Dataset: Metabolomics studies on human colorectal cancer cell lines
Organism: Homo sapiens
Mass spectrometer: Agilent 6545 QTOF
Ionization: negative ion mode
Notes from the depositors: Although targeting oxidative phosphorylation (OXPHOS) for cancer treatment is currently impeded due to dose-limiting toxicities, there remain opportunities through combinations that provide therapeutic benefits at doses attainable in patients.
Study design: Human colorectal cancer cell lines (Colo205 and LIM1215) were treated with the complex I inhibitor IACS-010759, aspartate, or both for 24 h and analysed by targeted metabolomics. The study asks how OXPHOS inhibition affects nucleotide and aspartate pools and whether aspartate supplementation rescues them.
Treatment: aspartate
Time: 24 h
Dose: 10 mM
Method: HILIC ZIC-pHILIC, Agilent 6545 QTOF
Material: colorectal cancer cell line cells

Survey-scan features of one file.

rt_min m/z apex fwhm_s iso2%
2.09 342.024 2.3e4 2 -
2.09 342.047 1.4e4 2 -
2.09 298.035 1.4e4 5 -
2.10 435.086 2.4e5 7 -
2.10 234.004 1.7e5 9 3
2.10 234.022 9.5e4 9 -
2.10 329.092 7.7e4 6 -
2.10 190.014 7.6e4 9 -
2.10 416.089 7.0e4 6 -
2.10 434.100 6.8e4 7 -
2.10 252.034 5.7e4 14 -
2.10 326.030 5.6e4 7 -
2.10 146.025 5.3e4 9 -
2.10 616.065 5.1e4 6 -
2.10 389.076 4.9e4 5 -
2.10 433.066 4.3e4 7 -
2.10 799.133 4.2e4 5 17
2.10 190.031 3.7e4 9 -
2.10 708.094 3.3e4 4 -
2.10 817.145 3.3e4 7 -
2.10 391.095 3.2e4 6 -
2.10 326.050 3.2e4 7 -
2.10 634.076 2.8e4 7 -
2.10 146.040 2.8e4 9 -
2.10 717.102 2.6e4 3 -
2.10 433.090 2.4e4 7 -
2.10 389.098 2.3e4 5 -
2.10 608.105 2.1e4 5 -
2.10 347.103 2.1e4 7 -
2.10 138.019 1.9e4 9 -
2.10 372.099 1.8e4 5 -
2.10 233.020 1.8e4 11 -
2.10 451.078 1.7e4 10 -
2.10 517.068 1.7e4 5 -
2.10 407.090 1.7e4 6 -
2.10 374.088 1.7e4 5 -
2.10 344.042 1.6e4 11 -
2.10 516.570 1.6e4 4 -
2.10 726.106 1.5e4 6 -
2.10 716.606 1.5e4 3 -
2.10 599.097 1.5e4 7 -
2.10 426.083 1.4e4 6 -
2.10 164.035 1.4e4 14 -
2.10 1016.133 1.4e4 5 -
2.10 652.087 1.3e4 7 -
2.10 390.107 1.3e4 5 -
2.10 507.563 1.3e4 6 -
2.10 617.165 1.3e4 5 -
2.10 599.151 1.3e4 7 -
2.10 478.071 1.3e4 5 -
2.10 206.009 1.3e4 6 -
2.10 835.156 1.2e4 5 -
2.10 189.031 1.2e4 7 -
2.10 538.091 1.1e4 7 -
2.10 347.125 1.1e4 8 -
2.10 483.736 1.1e4 4 -
2.10 437.090 1.1e4 7 -
2.10 547.080 1.1e4 6 -
2.10 224.020 1.1e4 9 -
2.10 325.046 9.9e3 6 -
2.11 417.074 1.0e6 5 -
2.11 252.015 1.1e5 14 4
2.11 416.111 2.9e4 5 -
2.12 508.063 1.4e4 9 -
2.15 252.998 2.4e4 16 -
2.54 131.013 1.3e4 49 -
2.89 352.076 1.1e4 47 -
3.09 778.513 4.0e4 14 -
3.09 888.608 2.2e4 16 -
3.09 904.618 1.3e4 11 -
3.11 906.631 9.9e3 10 30
3.15 889.613 1.3e4 17 -
3.18 814.558 1.0e4 28 -
3.21 745.499 1.7e4 21 -
3.21 837.542 1.5e4 25 -
3.21 911.561 1.1e4 21 -
3.21 465.304 1.0e4 23 -
3.22 473.306 3.7e4 14 -
3.22 865.499 1.1e4 18 -
3.22 859.532 1.1e4 22 -
3.23 863.564 1.3e5 22 16
3.23 885.548 8.5e4 22 -
3.23 773.533 5.0e4 23 -
3.24 788.543 8.2e4 32 -
3.24 887.563 6.3e4 21 28
3.25 835.533 8.4e4 23 -
3.25 473.281 7.3e4 21 -
3.25 861.548 7.1e4 22 -
3.25 883.532 2.5e4 20 -
3.25 909.547 1.1e4 21 -
3.26 833.518 3.3e4 23 -
3.26 742.568 2.0e4 5 -
3.26 655.420 1.8e4 18 13
3.26 915.595 1.2e4 19 -
3.27 786.528 2.6e4 31 -
3.27 807.501 1.5e4 22 -
3.29 760.513 5.3e4 33 19
3.29 747.516 3.6e4 28 -
3.29 253.216 3.0e4 29 -
3.30 775.544 1.6e4 31 -
3.32 646.613 5.7e4 27 -
3.32 745.550 1.3e4 50 -
3.32 741.584 1.1e4 30 -
3.33 536.506 5.1e4 26 -
3.33 281.266 4.4e4 28 -
3.33 790.539 2.2e4 50 -
3.33 715.567 1.6e4 28 -
3.33 253.235 1.5e4 28 -
3.33 529.461 1.3e4 23 -
3.34 846.585 1.1e5 47 21
3.34 748.526 4.5e4 38 29
3.34 742.536 4.2e4 48 -
3.34 339.199 2.2e4 33 -
3.34 722.510 2.1e4 39 -
3.34 772.528 2.0e4 38 -
3.34 714.503 1.6e4 45 -
3.34 473.399 1.5e4 28 -
3.34 535.518 1.2e4 26 -
3.35 281.247 8.6e4 29 -
3.35 746.513 3.7e4 39 -
3.35 325.183 3.4e4 35 -
3.35 647.616 2.6e4 26 -
3.35 832.602 2.0e4 48 -
3.35 700.525 1.9e4 47 -
3.35 720.495 1.3e4 42 -
3.35 776.549 1.3e4 43 -
3.36 818.554 7.3e4 49 -
3.36 806.588 4.8e4 52 -
3.36 716.521 3.7e4 48 14
3.36 778.556 3.3e4 53 -
3.36 742.567 2.6e4 20 -
3.36 716.554 2.3e4 17 -
3.36 537.508 1.9e4 26 -
3.36 648.626 1.8e4 29 -
3.36 325.204 1.7e4 34 -
3.36 726.542 1.7e4 47 38
3.36 563.550 1.6e4 28 -
3.38 820.570 1.7e5 49 14
3.38 744.552 2.5e4 50 -
3.39 766.533 3.5e4 49 -
3.39 780.569 1.6e4 54 19
3.39 795.553 1.2e4 51 -
3.39 805.576 1.1e4 50 -
3.40 255.251 2.3e4 34 -
3.40 339.222 1.2e4 37 -
3.41 717.554 1.1e4 13 -
3.41 699.501 1.0e4 39 -
3.42 311.168 3.8e4 34 -
3.42 283.263 3.0e4 36 -
3.42 804.574 2.2e4 48 -
3.42 297.152 1.3e4 28 -
3.42 714.540 1.1e4 44 -
3.43 283.282 1.6e4 34 -
3.44 792.540 9.1e4 50 -
3.44 265.147 1.6e4 22 -
3.44 230.986 1.2e4 151 -
3.45 844.573 1.1e4 47 -
3.45 873.666 1.1e4 62 -
3.47 255.232 4.4e4 31 -
3.47 311.187 1.9e4 19 -
3.50 323.171 1.0e4 24 -
3.51 764.546 2.5e4 64 -
3.52 279.159 1.3e4 16 -
3.54 323.149 2.0e4 23 -
3.54 295.154 1.3e4 19 -
3.57 267.160 1.1e4 39 -
3.58 716.552 1.8e4 6 -
3.59 293.175 1.4e5 18 7
3.59 271.118 2.0e4 16 -
3.59 221.154 1.7e4 23 -
3.60 293.196 7.2e4 18 -
3.60 763.560 3.8e4 66 -
3.60 309.169 3.7e4 21 -
3.60 309.190 1.8e4 18 -
3.60 236.105 1.1e4 17 -
3.62 473.306 1.3e4 24 -
3.62 765.549 9.9e3 72 -
3.70 269.139 1.0e4 22 -
3.76 716.551 1.5e4 10 -
3.79 417.095 1.4e4 5 -
3.83 209.094 1.9e4 16 -
3.83 157.123 1.0e4 16 -
4.10 716.553 1.1e4 10 -
4.11 242.176 6.9e4 22 3
4.11 242.194 3.2e4 23 -
4.12 417.096 1.4e4 17 -
4.30 239.140 1.2e4 104 -
4.33 981.995 9.0e5 712 -
4.33 982.042 3.9e5 3 -
4.35 228.160 2.0e4 14 -
4.35 235.170 1.9e4 14 -
4.36 341.181 2.3e4 13 -
4.37 341.160 4.8e4 13 -
4.38 297.171 1.5e5 14 3
4.38 297.192 7.5e4 13 -
4.51 303.144 1.9e4 6 -
4.51 214.144 1.6e4 5 -
4.53 241.144 3.7e4 5 -
4.53 241.162 1.9e4 5 -
4.53 289.129 1.2e4 5 -
4.54 237.124 7.3e4 13 -
4.54 237.143 3.6e4 14 -
4.54 61.989 1.8e4 142 -
4.55 211.098 1.2e4 8 -
4.60 120.040 1.3e4 784 -
4.72 417.095 1.2e4 8 -
4.76 119.050 9.2e4 1596 -
4.76 120.901 4.5e4 113 -
4.77 119.036 1.8e5 1596 -
4.83 116.921 6.5e4 110 -
4.84 120.914 2.2e4 107 -
4.85 116.907 1.3e5 111 -
4.87 118.904 1.3e5 110 -
4.87 118.918 6.8e4 108 -
5.35 417.095 1.4e4 16 -
5.39 196.028 2.2e4 7 -
5.39 196.045 1.0e4 7 -
5.63 417.096 1.5e4 3 -
5.83 417.096 1.5e4 7 -
5.84 252.015 1.6e4 63 -
6.01 435.106 1.0e4 19 -
6.18 417.096 1.6e4 8 -
6.22 435.106 1.1e4 11 -
6.27 435.084 1.9e4 101 -
6.59 417.095 1.7e4 5 -
6.69 997.014 1.2e4 67 -
6.73 283.263 1.3e4 68 -
6.73 255.233 1.1e4 74 -
6.76 996.011 4.7e4 68 -
6.77 417.096 1.8e4 7 -
6.82 135.971 1.1e4 46 -
7.06 394.976 1.0e4 586 -
7.08 325.184 1.6e4 72 -
7.08 471.941 1.3e4 47 -
7.10 352.076 2.0e4 70 -
7.11 311.168 1.7e4 75 -
7.12 248.974 1.2e7 661 -
7.13 198.954 1.0e4 13 -
7.14 249.994 1.8e5 361 -
7.14 337.905 9.2e4 14 45
7.14 1169.975 6.9e4 74 -
7.14 339.925 2.0e4 14 -
7.15 560.874 4.7e4 16 46
7.15 337.926 4.4e4 14 -
7.17 353.051 3.1e5 5 6
7.17 237.124 1.6e5 4 -
7.17 237.143 8.0e4 4 -
7.17 297.170 3.2e4 3 6
7.17 354.072 3.2e4 5 -
7.17 61.989 2.7e4 7 -
7.17 297.191 1.7e4 3 -
7.17 371.082 1.4e4 4 -
7.17 143.021 1.2e4 3 -
7.17 341.159 1.2e4 4 -
7.17 127.040 1.1e4 4 -
7.19 190.054 8.1e4 3 -
7.19 134.047 3.6e4 4 -
7.19 190.070 3.4e4 3 -
7.19 371.059 2.8e4 5 -
7.19 178.050 2.4e4 3 -
7.19 173.045 2.3e4 4 -
7.19 134.061 2.1e4 4 -
7.19 186.113 1.9e4 4 -
7.19 121.029 1.5e4 4 -
7.19 303.144 1.5e4 3 -
7.19 1030.352 1.4e4 5 20
7.19 61.998 1.4e4 9 -
7.19 289.128 1.3e4 3 -
7.19 178.066 1.2e4 3 -
7.19 121.041 1.2e4 3 -
7.19 186.130 1.0e4 4 -
7.19 129.056 9.9e3 4 -
7.20 176.038 9.0e4 4 -
7.20 176.054 4.4e4 4 -
7.20 189.077 1.0e4 4 -
7.39 417.096 1.4e4 6 -
7.51 435.107 1.3e4 18 -
7.60 417.096 1.5e4 27 -
7.67 133.992 1.2e4 20 -
7.72 177.022 1.2e4 22 -
7.86 168.066 1.0e4 21 -
8.25 435.106 1.3e4 9 -
8.37 417.096 1.5e4 11 -
8.52 435.106 1.4e4 4 -
8.56 435.084 2.8e4 214 -
8.66 187.078 1.1e4 28 -
8.68 187.061 1.9e4 32 -
8.68 435.106 1.4e4 9 -
8.81 417.096 1.6e4 3 -
8.88 435.106 1.4e4 9 -
9.02 417.095 1.5e4 19 -
9.03 252.015 1.4e4 217 -
9.08 435.106 1.4e4 19 -
9.29 146.082 1.3e4 32 -
9.32 281.119 1.2e4 33 -
9.33 88.041 1.1e4 46 -
9.34 322.098 1.4e4 32 -
9.35 218.103 3.1e5 32 2
9.35 218.120 1.6e5 32 2
9.35 437.213 3.0e4 23 -
9.35 437.237 1.6e4 24 -
9.36 128.021 2.1e4 234 -
9.36 86.000 1.8e4 587 -
9.37 61.989 3.2e4 54 -
9.37 61.998 1.6e4 55 -
9.38 322.077 2.5e4 34 -
9.42 281.098 2.2e4 32 -
9.42 417.095 1.5e4 20 -
9.48 86.012 9.9e3 391 -
9.58 435.105 1.3e4 12 -
9.65 164.002 1.7e4 28 -
9.72 82.954 2.2e4 23 -
9.72 435.106 1.2e4 18 -
9.73 82.966 1.1e4 21 -
9.80 417.096 1.6e4 18 -
9.95 130.051 1.5e4 28 -
10.03 166.018 8.9e4 28 -
10.03 166.034 4.7e4 28 -
10.12 181.051 1.0e4 26 -
10.23 435.106 1.0e4 8 -
10.34 417.096 1.5e4 15 -
10.53 435.106 1.0e4 16 -
10.72 160.077 1.7e4 28 -
10.80 160.061 3.5e4 27 -
10.86 417.096 1.4e4 9 -
10.96 187.042 7.6e4 13 -
10.96 187.058 3.6e4 14 -
10.96 186.046 1.7e4 14 -
10.96 351.132 1.3e4 21 -
10.96 186.062 9.9e3 5 -
10.98 89.036 3.1e4 27 -
11.00 164.072 1.5e5 24 -
11.00 164.087 7.3e4 24 -
11.01 89.024 6.2e4 27 -
11.05 417.095 1.4e4 7 -
11.15 146.045 1.0e4 22 -
11.57 417.096 1.3e4 17 -
11.66 217.083 1.1e4 23 -
11.82 130.087 1.3e5 23 -
11.82 130.100 6.5e4 22 -
11.82 136.121 1.8e4 22 -
11.83 136.107 3.5e4 23 -
11.83 111.020 1.3e4 26 -
11.85 128.049 3.7e5 25 1
11.86 128.035 9.5e5 19 -
11.89 279.059 2.1e4 21 -
11.89 279.079 9.8e3 20 -
11.90 129.039 4.7e4 24 -
11.90 150.017 1.0e4 28 -
11.91 155.010 1.3e4 28 -
12.01 417.096 1.3e4 18 -
12.04 302.020 1.3e4 28 -
12.05 190.014 1.1e4 576 -
12.05 131.010 1.0e4 25 -
12.07 302.000 2.6e4 28 -
12.24 126.905 1.7e4 741 -
12.28 187.072 1.6e4 20 -
12.47 130.100 6.7e4 23 -
12.48 130.087 1.4e5 24 -
12.51 116.035 3.5e4 22 -
12.52 146.046 4.2e5 24 -
12.52 146.061 2.2e5 23 -
12.52 84.046 1.3e4 24 -
12.53 98.025 2.0e4 21 -
12.53 116.048 1.7e4 22 -
12.53 320.011 1.4e4 26 -
12.53 74.035 1.4e4 20 -
12.54 74.025 2.8e4 22 -
12.55 147.064 1.2e4 24 -
12.65 128.021 1.3e4 168 -
12.74 124.991 1.5e4 22 -
12.82 322.009 1.0e4 23 -
12.86 148.059 2.9e4 23 -
12.91 148.044 5.7e4 22 -
12.91 157.065 1.6e4 36 -
12.92 157.050 3.5e4 38 -
12.96 171.066 1.6e5 21 -
12.96 171.082 7.8e4 22 -
12.96 127.076 2.4e4 20 -
12.98 203.082 3.1e4 26 -
12.99 172.070 1.4e4 22 -
13.05 127.091 1.3e4 19 -
13.08 203.100 1.5e4 26 -
13.08 417.096 1.3e4 7 -
13.17 151.026 2.0e4 25 -
13.18 157.025 1.9e4 21 -
13.23 151.041 1.1e4 24 -
13.49 417.096 1.1e4 10 -
14.03 149.045 1.1e4 22 -
14.06 116.072 9.2e4 22 -
14.06 116.085 4.7e4 21 -
14.06 122.085 3.0e4 20 -
14.06 122.099 1.2e4 22 -
14.08 417.096 1.2e4 7 -
14.22 417.096 1.1e4 5 -
14.37 417.095 1.1e4 20 -
14.39 114.056 7.0e4 22 -
14.39 114.070 3.4e4 21 -
14.52 111.020 1.1e4 26 -
14.57 136.033 2.2e4 22 -
